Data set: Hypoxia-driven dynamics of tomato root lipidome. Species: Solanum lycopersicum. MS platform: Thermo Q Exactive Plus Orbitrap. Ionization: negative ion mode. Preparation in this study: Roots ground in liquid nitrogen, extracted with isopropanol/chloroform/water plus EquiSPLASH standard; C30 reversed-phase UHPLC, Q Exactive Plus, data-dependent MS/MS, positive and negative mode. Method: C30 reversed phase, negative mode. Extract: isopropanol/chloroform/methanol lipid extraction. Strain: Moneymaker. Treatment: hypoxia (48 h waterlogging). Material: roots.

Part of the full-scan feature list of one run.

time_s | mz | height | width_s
757 | 975.4914 | 7.9e4 | 15
759 | 766.5438 | 8.9e4 | 8
759 | 112.9978 | 8.3e4 | 31
761 | 116.9196 | 4.7e5 | 7
761 | 719.4876 | 1.7e5 | 15
762 | 889.5304 | 1.2e5 | 9
762 | 690.5083 | 9.2e4 | 15
764 | 947.5944 | 1.2e5 | 8
764 | 112.9797 | 7.5e4 | 9
765 | 741.4719 | 1.8e5 | 22
765 | 113.0231 | 1.7e5 | 6
765 | 578.4195 | 1.4e5 | 9
765 | 856.5249 | 1.3e5 | 8
765 | 935.5200 | 1.2e5 | 8
767 | 715.4564 | 1.2e5 | 20
767 | 658.4546 | 5.3e4 | 22
768 | 784.5139 | 4.3e5 | 10
768 | 127.0388 | 1.1e5 | 84
768 | 112.9800 | 1.1e5 | 6
770 | 953.2339 | 4.3e5 | 18
770 | 726.5507 | 2.3e5 | 11
770 | 239.0595 | 8.4e4 | 18
770 | 767.4887 | 5.2e4 | 10
772 | 859.5345 | 3.6e5 | 13
772 | 840.5456 | 3.4e5 | 11
772 | 814.5611 | 1.4e5 | 10
772 | 762.5308 | 9.5e4 | 11
773 | 767.5317 | 3.1e5 | 13
773 | 122.0234 | 1.7e5 | 256
773 | 657.4505 | 1.2e5 | 28
773 | 115.9152 | 6.1e4 | 13
775 | 117.9350 | 5.8e5 | 8
775 | 497.3463 | 1.1e5 | 8
775 | 830.5706 | 9.7e4 | 17
775 | 158.9676 | 7.6e4 | 29
775 | 437.2059 | 5.5e4 | 11
776 | 113.9249 | 3.9e5 | 13
776 | 100.9245 | 2.0e5 | 29
776 | 429.3586 | 1.8e5 | 13
776 | 112.9803 | 1.3e5 | 22
776 | 160.9174 | 8.0e4 | 19
776 | 158.9813 | 7.8e4 | 27
776 | 341.8574 | 7.6e4 | 16
776 | 342.8553 | 6.5e4 | 16
776 | 597.1887 | 6.2e4 | 16
776 | 226.9781 | 6.1e4 | 13
778 | 212.9104 | 4.0e5 | 11
778 | 258.9008 | 3.8e5 | 8
778 | 200.8583 | 2.0e5 | 10
778 | 643.1792 | 1.3e5 | 10
778 | 259.9008 | 7.6e4 | 8
778 | 158.9690 | 6.4e4 | 18
780 | 951.2347 | 5.3e5 | 18
780 | 145.0495 | 4.2e5 | 56
780 | 954.2336 | 2.3e5 | 18
780 | 136.8905 | 1.9e5 | 10
780 | 313.0786 | 1.1e5 | 16
780 | 176.9125 | 8.1e4 | 11
780 | 483.2784 | 6.6e4 | 13
780 | 165.0399 | 5.9e4 | 11
780 | 157.8999 | 5.4e4 | 10
781 | 135.8936 | 6.4e4 | 10
783 | 604.4951 | 1.1e5 | 11
783 | 112.9977 | 6.2e4 | 11
784 | 838.4343 | 9.1e4 | 15
786 | 561.5235 | 1.1e5 | 10
786 | 887.4382 | 1.0e5 | 16
786 | 577.4475 | 5.6e4 | 10
788 | 707.4871 | 1.3e5 | 14
788 | 738.4529 | 1.1e5 | 12
788 | 886.4382 | 6.2e4 | 16
789 | 760.5577 | 1.9e5 | 10
789 | 839.4353 | 5.7e4 | 15
790 | 845.4282 | 1.8e5 | 16
790 | 831.5301 | 1.2e5 | 10
790 | 852.5756 | 1.0e5 | 15
791 | 112.9978 | 8.1e4 | 19
793 | 598.5056 | 5.2e5 | 10
793 | 742.5019 | 4.3e5 | 10
793 | 767.5310 | 9.5e4 | 12
793 | 112.9460 | 6.1e4 | 7
794 | 843.5301 | 5.2e4 | 9
796 | 666.4932 | 1.5e5 | 7
799 | 771.5187 | 1.9e5 | 12
799 | 756.5187 | 1.6e5 | 10
799 | 112.9800 | 1.2e5 | 6
799 | 710.4657 | 1.2e5 | 9
799 | 664.4777 | 9.1e4 | 9
801 | 596.4897 | 1.4e5 | 13
802 | 112.9449 | 1.1e5 | 16
804 | 146.9225 | 2.9e5 | 94
804 | 707.4876 | 1.3e5 | 14
804 | 115.9153 | 5.2e4 | 34
805 | 835.5586 | 1.1e5 | 12
805 | 111.0074 | 6.4e4 | 35
807 | 113.0234 | 2.3e5 | 14
807 | 112.9801 | 1.5e5 | 22
808 | 756.5635 | 1.6e5 | 13
808 | 870.5404 | 6.5e4 | 11
810 | 973.6109 | 5.2e5 | 11
